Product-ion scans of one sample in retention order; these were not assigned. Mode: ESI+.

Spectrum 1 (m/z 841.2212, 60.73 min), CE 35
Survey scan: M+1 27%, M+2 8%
strong (>30%): 271.1314 519.1557
medium (5-30%): 433.0710 593.1853
weak (<5%): 349.3363 355.1734 379.1813 475.1935 501.2214 553.1592 575.3156 741.3289 755.2579 808.8064 814.5974 823.2508

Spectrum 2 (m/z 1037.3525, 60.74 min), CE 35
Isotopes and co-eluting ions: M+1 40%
strong (>30%): 519.2300 881.1655 882.1803
medium (5-30%): 520.1773 863.2317 864.2521
weak (<5%): 337.2109 433.1360 501.1121 543.1777 561.4461 597.5159 598.2872 633.4282 674.9249 713.6385 735.5166 780.5657 845.3696 846.4313 899.2090 900.4171 1001.3564 1007.8621 1019.3826

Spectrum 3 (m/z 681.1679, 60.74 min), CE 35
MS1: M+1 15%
strong (>30%): 301.1997 549.2274
medium (5-30%): 286.1436 433.2848 595.0909 649.1664 662.6353 663.4434
weak (<5%): 258.1573 327.1717 463.1129 499.2621 505.1341 531.2704 557.0080 631.3959 635.2856 637.3699 648.1824

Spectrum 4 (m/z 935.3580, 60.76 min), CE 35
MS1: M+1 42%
strong (>30%): 271.1711 519.2322
medium (5-30%): 433.1769 669.3728 687.4530 917.3098
weak (<5%): 313.1618 381.1650 475.0648 501.3904 561.0463 611.4518 629.3865 651.4409 899.3984

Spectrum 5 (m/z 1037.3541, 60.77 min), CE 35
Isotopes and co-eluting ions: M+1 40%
strong (>30%): 881.2539
medium (5-30%): 519.2421 633.2444 845.2440 863.2897 899.2476
weak (<5%): 408.4134 475.1880 497.3837 543.5537 561.3701 597.2963 615.1605 638.9893 657.5820 827.0663 907.5005 1017.9570 1022.1218

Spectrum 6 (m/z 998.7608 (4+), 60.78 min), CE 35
strong (>30%): 867.5027 914.7330 916.5883 917.3954 1079.0388 1079.7834 1129.0802 1129.8340 1186.5297 1214.9170 1215.7678
medium (5-30%): 731.2651 749.2038 762.8872 780.5747 781.4037 810.1233 810.7865 816.9020 866.7228 918.0771 939.7979 947.9148 1078.3558 1081.2903 1131.0365 1149.4143 1185.8170 1217.0234 1231.0040 1248.6641 1249.6023 1250.5459 1265.3278 1371.2211 1371.9427

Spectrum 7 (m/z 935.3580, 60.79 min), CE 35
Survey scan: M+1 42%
strong (>30%): 271.1231 519.1542
medium (5-30%): 433.1776 520.1992 669.3929 687.3526 917.3287 918.3389
weak (<5%): 272.1851 313.1838 349.2008 475.1809 651.3358 670.5005 688.2216 849.2411 899.3018

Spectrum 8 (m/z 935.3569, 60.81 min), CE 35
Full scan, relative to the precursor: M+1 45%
strong (>30%): 271.1270 519.2294
medium (5-30%): 433.1880 669.4249 687.4005 917.2713
weak (<5%): 313.2136 475.1972 611.2206 629.3931 651.2405 849.2937 899.3532

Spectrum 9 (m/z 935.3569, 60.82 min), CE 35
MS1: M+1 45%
strong (>30%): 271.0732 519.1450
medium (5-30%): 433.1479 520.2092 669.4057 687.3249 917.2667
weak (<5%): 272.0967 381.3502 475.1851 501.2097 561.1699 629.4995 688.4026 899.3399 918.3172

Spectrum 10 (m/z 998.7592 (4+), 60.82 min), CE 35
strong (>30%): 914.8258 916.8444 917.7252 1079.0334 1079.8065 1128.8375 1129.5953 1215.1802 1215.8357 1371.5963
medium (5-30%): 731.0012 781.0048 781.7374 801.2507 809.5487 811.0824 866.7893 867.5518 947.6311 1035.0845 1078.3435 1081.4186 1082.1823 1130.5359 1131.1757 1149.5619 1185.8602 1186.7219 1213.2993 1214.4368 1248.5316 1249.4755 1250.4587 1265.0894 1370.6921 1372.3529

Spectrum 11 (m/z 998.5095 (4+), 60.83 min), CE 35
strong (>30%): 914.3854 917.2449 1078.4163 1079.1775 1079.8979 1128.8551 1185.7960 1214.4189 1215.3445 1371.4691
medium (5-30%): 674.2944 780.6685 781.5161 809.8280 810.5283 811.6685 843.7693 866.6125 867.3776 894.8655 915.4497 916.4139 979.5359 1035.2822 1080.8046 1081.4575 1129.7665 1186.6289 1231.7510 1248.6240 1249.6249 1250.3602 1251.0050 1253.0161 1265.3448 1370.7675

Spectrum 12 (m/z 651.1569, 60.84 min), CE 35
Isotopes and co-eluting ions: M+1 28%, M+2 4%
strong (>30%): 271.0747 272.0946 519.1620 520.2563
medium (5-30%): 565.1182 619.2579
weak (<5%): 313.1901 403.2594 433.1756 434.1785 475.2140 476.2944 501.2850 566.2173 607.2789 620.5337 634.5115

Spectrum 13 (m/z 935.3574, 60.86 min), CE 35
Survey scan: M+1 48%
strong (>30%): 271.0902 519.1317
medium (5-30%): 433.1450 520.1683 669.3953 687.3021 917.2980
weak (<5%): 272.1633 313.1877 475.2393 501.1421 611.4048 629.4163 670.3827 899.2440 918.3095

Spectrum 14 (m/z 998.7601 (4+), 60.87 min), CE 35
strong (>30%): 867.0183 914.7827 917.0895 1078.8911 1079.8280 1129.1538 1214.9453 1215.7737 1371.3345
medium (5-30%): 731.2480 748.9647 780.8130 781.5066 782.2009 810.2670 867.8571 908.5942 915.8894 917.9294 918.5631 948.0859 1080.9286 1081.7136 1128.5254 1129.9808 1130.9366 1185.4526 1186.4136 1230.6121 1231.5677 1248.8595 1249.7051 1250.6545 1264.7080 1370.6920 1372.0800

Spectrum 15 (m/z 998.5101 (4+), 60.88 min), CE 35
strong (>30%): 867.1517 1078.9104 1128.9159 1214.8599 1215.8767 1371.4852
medium (5-30%): 625.5790 730.9486 780.4531 781.2228 809.9888 866.3052 914.4713 915.3821 916.8220 917.4386 1079.7388 1080.8762 1085.5764 1129.8088 1184.8900 1185.9609 1231.4015 1249.5103 1265.0303 1370.6848 1372.4865
weak (<5%): 584.3787 868.3105 918.1532 1084.6888 1103.8613 1230.2854 1247.7362 1248.6274 1266.0028

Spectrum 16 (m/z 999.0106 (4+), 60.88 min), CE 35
strong (>30%): 867.2216 914.6689 915.3483 917.6324 1079.0651 1079.8558 1129.0497 1129.8242 1214.9758 1215.8240 1371.5316
medium (5-30%): 625.4319 665.4616 731.2167 749.1615 781.3203 782.2516 810.0583 858.2328 868.0962 916.8182 948.4895 1035.4392 1080.9248 1081.7983 1130.9482 1149.5190 1186.0658 1186.8800 1216.7598 1231.5005 1248.9512 1249.7690 1250.7253 1265.3252 1372.4479

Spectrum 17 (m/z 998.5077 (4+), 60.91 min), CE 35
strong (>30%): 810.1898 914.0612 914.7303 1078.9150 1079.6470 1128.5480 1129.2996 1214.9069 1215.8470 1371.3685
medium (5-30%): 313.3261 624.9561 673.8793 731.1643 749.2382 760.9723 780.8584 781.7380 866.6821 867.6786 899.0145 908.1720 916.2787 917.3770 948.1849 1017.6143 1077.9688 1081.0177 1130.2776 1185.7151 1186.4038 1231.1837 1231.8103 1248.5636 1249.6201 1370.4998

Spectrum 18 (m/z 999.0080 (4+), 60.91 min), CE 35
strong (>30%): 867.1173 914.8287 917.6138 1078.9694 1079.7871 1129.7620 1215.6610 1371.5299
medium (5-30%): 749.2769 781.2960 810.2095 867.9856 916.8729 948.1089 1081.7175 1129.1060 1130.4055 1149.7167 1186.5428 1187.4458 1214.8276 1216.8115 1231.5646 1248.5839 1249.6309 1370.6804 1372.4142
weak (<5%): 575.1870 731.4562 750.5330 908.7249 916.0403 1080.7681 1085.5918 1131.4977 1232.6490

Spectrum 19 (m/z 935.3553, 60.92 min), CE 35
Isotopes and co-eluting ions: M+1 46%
strong (>30%): 271.1136 519.1782 520.1606 918.3510
medium (5-30%): 272.1281 433.0633 434.2449 521.1977 670.4901 688.4694 919.3511
weak (<5%): 273.0297 310.1513 313.1964 349.1421 350.0994 439.2796 475.1028 501.2831 562.2860 603.0107 669.3648 671.5568 687.5375 689.5532 695.3785 712.2696 893.5699 900.5363

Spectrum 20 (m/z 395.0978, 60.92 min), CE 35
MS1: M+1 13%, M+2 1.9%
strong (>30%): 146.9292
medium (5-30%): 118.9376 291.0847 377.2949
weak (<5%): 127.0467 165.0594 212.9721 230.9991 335.3088

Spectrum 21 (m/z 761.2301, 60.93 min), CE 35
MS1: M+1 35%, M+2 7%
strong (>30%): 271.1017 519.1982
medium (5-30%): 475.2285
weak (<5%): 313.1246 433.1681 495.2379 513.2337 584.4031 585.3322 599.3423 624.0168 638.0659 674.9788 675.5965 716.8918 717.5047 724.8338 742.6328 743.3400

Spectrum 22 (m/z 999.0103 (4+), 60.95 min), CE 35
strong (>30%): 914.9032 917.5925 1079.4135 1080.2538 1129.0066 1129.9019 1215.4329 1371.5753
medium (5-30%): 749.3096 781.5020 810.2115 866.9268 867.5579 916.7041 1035.5371 1078.4980 1081.3754 1149.0654 1185.8970 1186.7139 1187.5027 1216.2776 1231.3448 1248.6886 1249.6284 1250.6486 1370.7085 1372.6034
weak (<5%): 780.6306 811.0488 868.4823 914.0079 947.8224 1082.0511 1131.4661 1264.9901

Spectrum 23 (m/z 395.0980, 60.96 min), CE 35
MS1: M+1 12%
strong (>30%): 146.8955
medium (5-30%): 118.9937 291.1241 363.3630 377.2955
weak (<5%): 126.9245 165.0883 213.1268 231.1476 253.2213 321.2100 335.3449 376.4224

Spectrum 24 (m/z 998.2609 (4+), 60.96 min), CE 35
strong (>30%): 914.0092 916.8182 1078.7853 1128.2793 1129.1755 1214.8755 1248.4878 1370.6478
medium (5-30%): 574.9583 624.1933 771.3251 780.2242 801.4779 866.6318 914.8384 917.4791 946.9785 972.5640 979.2837 1004.8674 1017.3655 1077.5837 1079.6528 1081.2476 1130.5094 1148.1830 1185.7247 1186.4141 1209.7202 1213.8063 1215.6736 1219.3550 1231.3346 1249.8850 1283.8282 1371.4583

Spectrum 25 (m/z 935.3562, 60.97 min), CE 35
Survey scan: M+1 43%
strong (>30%): 271.0435 272.1685 519.1749 520.1269 918.3940
medium (5-30%): 521.2114 670.4781 688.4308 919.3915
weak (<5%): 273.1539 313.3511 323.2267 428.4127 433.0989 434.2181 434.9492 476.1782 502.2563 597.2982 612.2498 622.4404 669.2908 687.2269 689.3444 837.8284 875.3702 894.7889 900.4786

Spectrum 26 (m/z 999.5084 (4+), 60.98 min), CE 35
strong (>30%): 810.5498 915.1385 917.6116 1079.4955 1080.2621 1129.9141 1215.8055 1371.8313 1372.7228
medium (5-30%): 625.1024 780.9514 781.5614 811.5688 867.2545 867.9280 868.5465 914.4908 915.7515 916.5410 918.5979 985.9473 1081.5017 1129.0286 1130.8042 1131.5205 1149.6648 1186.0054 1187.0255 1187.7700 1214.9363 1216.7357 1231.3730 1232.7004 1248.6831 1249.5322 1250.5590

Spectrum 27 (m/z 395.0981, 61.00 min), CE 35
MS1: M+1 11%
strong (>30%): 146.9480
medium (5-30%): 291.1807 376.6910 377.3252
weak (<5%): 118.9649 126.9198 165.0501 213.0164 231.0064 253.2764 335.2168 349.3143 363.3246 378.1965

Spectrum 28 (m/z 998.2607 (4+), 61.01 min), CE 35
strong (>30%): 810.0920 914.1176 1077.9524 1078.6479 1128.4513 1129.1998 1186.2107 1214.5823 1215.4637 1249.1622 1371.1580
medium (5-30%): 573.3641 674.8553 731.8730 759.8910 761.8015 781.7886 792.1345 813.0404 843.4690 866.2655 867.3977 917.0333 927.3508 948.0881 979.6543 1033.6488 1079.3109 1085.4877 1130.3090 1148.7397 1149.4338 1185.4199 1230.5514 1250.2631 1369.3876

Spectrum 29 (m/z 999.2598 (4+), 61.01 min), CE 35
strong (>30%): 915.0004 917.5895 1078.9601 1079.9070 1129.1080 1129.7145 1130.4744 1186.7411 1215.3568 1216.2012 1372.0406
medium (5-30%): 625.1545 731.3537 780.6969 781.6812 810.5424 867.1967 867.9960 916.2145 916.9518 918.6232 941.3971 948.2775 1080.8247 1081.7764 1149.4597 1187.8127 1216.8809 1231.5825 1249.4990 1250.6077 1266.0352 1371.1254 1372.9318
weak (<5%): 501.3271 1035.4757

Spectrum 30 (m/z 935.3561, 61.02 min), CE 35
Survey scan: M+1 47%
strong (>30%): 271.1340 519.1547 520.0992
medium (5-30%): 272.1962 521.2067 669.7658 670.4569 688.6316 917.8048 918.5321 919.4848
weak (<5%): 273.1600 313.2577 326.8965 337.3965 350.1429 380.0963 403.0307 433.2378 434.3079 501.0776 502.2418 561.1273 563.2435 634.4852 653.5566 671.7921 687.2210 748.0512 780.1546 829.3295 831.6125 832.3542 850.3082 900.5315 901.3270

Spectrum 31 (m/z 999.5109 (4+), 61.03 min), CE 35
strong (>30%): 915.1570 917.2937 918.1150 1079.3721 1080.2937 1129.8750 1215.9731 1372.4767
medium (5-30%): 575.4258 731.3834 749.4108 781.5591 782.5790 810.2196 810.9686 867.3138 868.0618 914.5444 916.1556 948.7319 1035.3839 1081.4060 1082.1517 1129.0972 1130.6921 1131.3965 1186.4100 1187.2955 1213.5522 1215.0433 1216.8494 1231.3208 1249.4441 1250.4822 1266.1313 1371.6317

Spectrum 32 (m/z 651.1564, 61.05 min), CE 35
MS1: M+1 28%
strong (>30%): 271.0911 519.1541
medium (5-30%): 433.2053 565.1110 618.2990
weak (<5%): 313.0857 403.2287 475.2823 501.2715 526.2960 607.3853 619.3480 632.4113 633.3823

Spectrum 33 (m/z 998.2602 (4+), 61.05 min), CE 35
strong (>30%): 914.3291 917.3375 1078.4338 1079.1576 1128.3369 1129.2382 1185.6140 1214.9291 1370.7404
medium (5-30%): 607.8191 729.6467 780.6727 857.1545 857.8314 866.7347 867.5305 885.1660 907.9996 913.5021 915.0581 916.5554 947.7795 1032.9727 1079.8845 1130.0939 1130.9312 1168.5520 1186.3107 1186.9398 1214.0192 1215.7079 1248.2416 1249.4222 1321.9413 1371.8351 1429.9751

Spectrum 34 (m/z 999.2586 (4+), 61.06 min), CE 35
strong (>30%): 914.7609 917.3868 1079.0601 1079.6726 1080.3672 1129.0293 1129.8378 1186.8722 1215.4556 1216.2867 1372.0457
medium (5-30%): 625.0733 731.0693 781.1882 781.9398 810.2466 810.9371 866.7598 867.6238 915.3870 916.1389 918.2681 948.2219 1081.4001 1082.0815 1130.9277 1216.9762 1231.5917 1232.5696 1248.7300 1249.5293 1250.5457 1265.5439 1266.4373 1371.2625 1372.9960

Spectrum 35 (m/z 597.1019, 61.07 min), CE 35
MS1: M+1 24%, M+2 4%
strong (>30%): 433.1799 553.2180 579.3262
medium (5-30%): 301.2955 302.1172 303.1462 389.1798 483.3723 511.2193 567.2427 578.4679 587.5043 588.5396
weak (<5%): 205.2119 271.0925 330.3529 349.0938 354.2837 356.9186 375.3884 407.4510 429.0061 443.2103 498.2667 505.5739 509.3907 521.4233 524.1102 527.5037 538.2313 545.3193 562.3250 569.6872 576.8643 582.3127 586.4395

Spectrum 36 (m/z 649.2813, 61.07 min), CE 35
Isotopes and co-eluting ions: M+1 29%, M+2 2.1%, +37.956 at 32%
strong (>30%): 617.1958
medium (5-30%): 525.2586 631.3001
weak (<5%): 271.0886 301.3160 451.2578 453.3426 463.2750 493.3229 495.4008 599.4197 605.3300

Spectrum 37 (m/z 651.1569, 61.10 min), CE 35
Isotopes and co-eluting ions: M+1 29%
strong (>30%): 271.0696 519.1408
medium (5-30%): 565.1951 618.2433
weak (<5%): 403.2095 433.2000 475.1044 607.3788 619.3516 632.4409 633.2216

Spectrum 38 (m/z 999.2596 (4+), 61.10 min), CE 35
strong (>30%): 915.0494 917.3756 1079.0042 1079.8695 1129.8788 1215.8496
medium (5-30%): 731.2457 781.3411 810.1342 811.1337 866.8678 867.6428 914.4109 915.9788 918.3569 948.1887 1080.7800 1081.7805 1128.9478 1130.7170 1149.7507 1186.4916 1187.2141 1214.9731 1216.7211 1231.5383 1248.5251 1249.4587 1250.5435 1371.1427 1371.8199 1372.4469
weak (<5%): 625.1564 749.1996 801.6881 1266.3354

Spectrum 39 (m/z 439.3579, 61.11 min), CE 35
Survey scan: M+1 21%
strong (>30%): 191.1544 203.1785
medium (5-30%): 134.9500 201.1551 217.1815 249.1294 261.3096 315.2490 393.4848 421.3155
weak (<5%): 147.0433 149.1758 177.0213 189.1460 205.1305 215.1952 219.2330 221.1063 231.1371 245.1871 247.1049 275.1996 287.1873 299.3477 312.1880 343.3724 351.1714 355.0812 369.2897 379.8161 403.2601 407.4391 411.3948 422.4900 430.0017

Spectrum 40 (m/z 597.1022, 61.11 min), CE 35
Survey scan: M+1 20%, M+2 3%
strong (>30%): 433.1127 553.1558 578.3296 579.1361
medium (5-30%): 203.1950 263.0092 301.0354 358.4346 361.4349 389.1650 404.3860 420.2068 425.2489 458.9915 463.4730 466.4404 480.6551 509.5974 520.2476 523.3290 539.0657 555.7791 558.1573 561.5142 564.1973 570.9703 574.1898 587.1309 588.1633
weak (<5%): 178.1177 313.7302 405.1319 411.9738 455.4786 464.2201 537.1717

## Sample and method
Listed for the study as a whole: Petroselinum crispum, blank sample
Mass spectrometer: LTQ-FT (Thermo Fisher Scientific)
Sample: organism: Petroselinum crispum; cultivar: Paramount; treatment: cultivation shelf grown, 15N labeled; tissue: shoot
Project: LC-MS analysis of parsley
